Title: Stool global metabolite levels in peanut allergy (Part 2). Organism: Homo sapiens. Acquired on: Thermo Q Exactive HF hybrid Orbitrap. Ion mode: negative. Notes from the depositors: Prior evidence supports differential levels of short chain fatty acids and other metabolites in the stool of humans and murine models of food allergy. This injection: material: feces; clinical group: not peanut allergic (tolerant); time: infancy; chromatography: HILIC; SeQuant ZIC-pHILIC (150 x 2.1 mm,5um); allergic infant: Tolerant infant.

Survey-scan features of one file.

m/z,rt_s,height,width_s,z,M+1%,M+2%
161.0086,331,5.6e4,11,-,-,-
173.0925,331,4.7e4,12,-,-,-
166.0504,331,4.6e4,16,-,-,-
257.1141,331,4.4e4,34,-,-,-
254.1030,331,4.3e4,33,-,-,-
143.0340,331,4.0e4,22,-,-,-
238.0718,333,2.4e5,24,1,13,-
227.0669,333,8.9e4,17,-,-,-
135.0445,333,5.6e4,20,-,-,-
277.1192,333,4.9e4,32,-,-,-
95.9791,333,4.6e4,16,-,-,-
174.0765,333,4.4e4,27,-,-,-
91.0388,333,4.2e4,10,-,-,-
225.0876,334,8.2e4,31,-,-,-
122.0482,334,7.7e4,12,-,-,-
167.0204,334,4.7e4,7,-,-,-
251.1033,334,3.8e4,16,-,-,-
227.0558,334,3.6e4,11,-,-,-
91.0542,334,3.5e4,8,-,-,-
123.0272,335,2.0e5,24,-,-,-
204.0661,335,1.2e5,19,-,-,-
125.0235,335,9.1e4,6,-,-,-
169.7704,335,8.4e4,24,-,-,-
201.1243,335,5.1e4,8,-,-,-
116.0708,335,4.7e4,19,-,-,-
184.1086,335,4.7e4,19,-,-,-
173.0926,335,4.4e4,11,-,-,-
129.0549,335,3.7e4,19,-,-,-
130.0866,336,6.7e4,19,-,-,-
209.0120,338,7.8e4,19,-,-,-
179.0379,338,7.2e4,19,-,-,-
255.0885,339,2.0e5,27,-,-,-
215.1032,339,1.1e5,37,-,-,-
181.9941,339,7.0e4,23,-,-,-
143.0343,339,5.7e4,9,-,-,-
166.9570,339,3.8e4,15,-,-,-
171.0386,340,1.3e5,22,-,-,-
125.0236,340,1.1e5,5,-,-,-
181.9947,340,1.0e5,18,-,-,-
106.0401,340,7.4e4,6,-,-,-
267.1459,340,5.4e4,32,-,-,-
129.0550,340,4.1e4,22,-,-,-
125.0348,341,6.2e4,9,-,-,-
172.0608,341,3.8e4,23,-,-,-
167.0376,341,3.7e4,11,-,-,-
159.0486,341,3.4e4,12,-,-,-
165.0405,343,1.2e5,17,-,-,-
182.0929,343,4.7e4,22,-,-,-
154.0616,343,4.7e4,31,-,-,-
83.0127,345,1.8e5,14,-,-,-
156.0655,345,6.9e4,10,-,-,-
168.0328,345,6.4e4,21,-,-,-
173.0814,345,6.1e4,31,-,-,-
168.0132,345,5.8e4,17,-,-,-
167.0206,345,4.6e4,9,-,-,-
162.0483,345,4.5e4,15,-,-,-
301.0925,345,4.0e4,45,-,-,-
87.0299,345,4.0e4,9,-,-,-
126.9961,345,3.7e4,9,-,-,-
133.0499,346,7.6e4,6,-,-,-
123.9014,346,6.0e4,25,-,-,-
158.0811,346,6.0e4,6,-,-,-
195.0018,346,5.4e4,20,-,-,-
116.0708,346,4.5e4,18,-,-,-
233.1390,346,4.4e4,26,-,-,-
536.3224,346,3.9e4,22,-,-,-
234.0768,346,3.6e4,22,-,-,-
96.9688,348,7.1e4,32,-,-,-
435.8633,348,6.8e4,37,-,-,-
130.0867,348,6.7e4,26,-,-,-
125.0349,348,5.8e4,13,-,-,-
135.0445,348,5.1e4,24,-,-,-
168.0664,348,5.1e4,15,-,-,-
236.0560,348,4.8e4,22,-,-,-
145.7510,348,3.7e4,10,-,-,-
228.0873,348,3.6e4,28,-,-,-
231.0508,348,3.6e4,26,-,-,-
159.0293,349,2.5e5,20,-,-,-
88.0474,349,9.9e4,12,-,-,-
112.0162,349,7.8e4,16,-,-,-
114.9354,349,5.9e4,29,-,-,-
167.0378,349,5.0e4,12,-,-,-
213.0875,349,4.3e4,32,-,-,-
124.0397,349,4.1e4,16,-,-,-
93.0335,350,2.6e5,72,-,-,-
151.0119,350,1.1e5,17,-,-,-
121.0287,350,1.0e5,11,-,-,-
285.0548,350,1.0e5,22,-,-,-
147.0657,350,9.8e4,26,-,-,-
579.1353,350,6.7e4,61,-,-,-
318.1668,350,6.1e4,48,-,-,-
143.0340,350,5.7e4,24,-,-,-
145.0499,350,5.7e4,10,-,-,-
103.9978,350,4.0e4,25,-,-,-
162.0225,350,3.9e4,18,-,-,-
110.7419,350,3.9e4,11,-,-,-
170.0942,350,3.8e4,39,-,-,-
95.9791,350,3.7e4,35,-,-,-
111.2971,350,3.7e4,13,-,-,-
254.0703,352,2.7e5,19,-,-,-
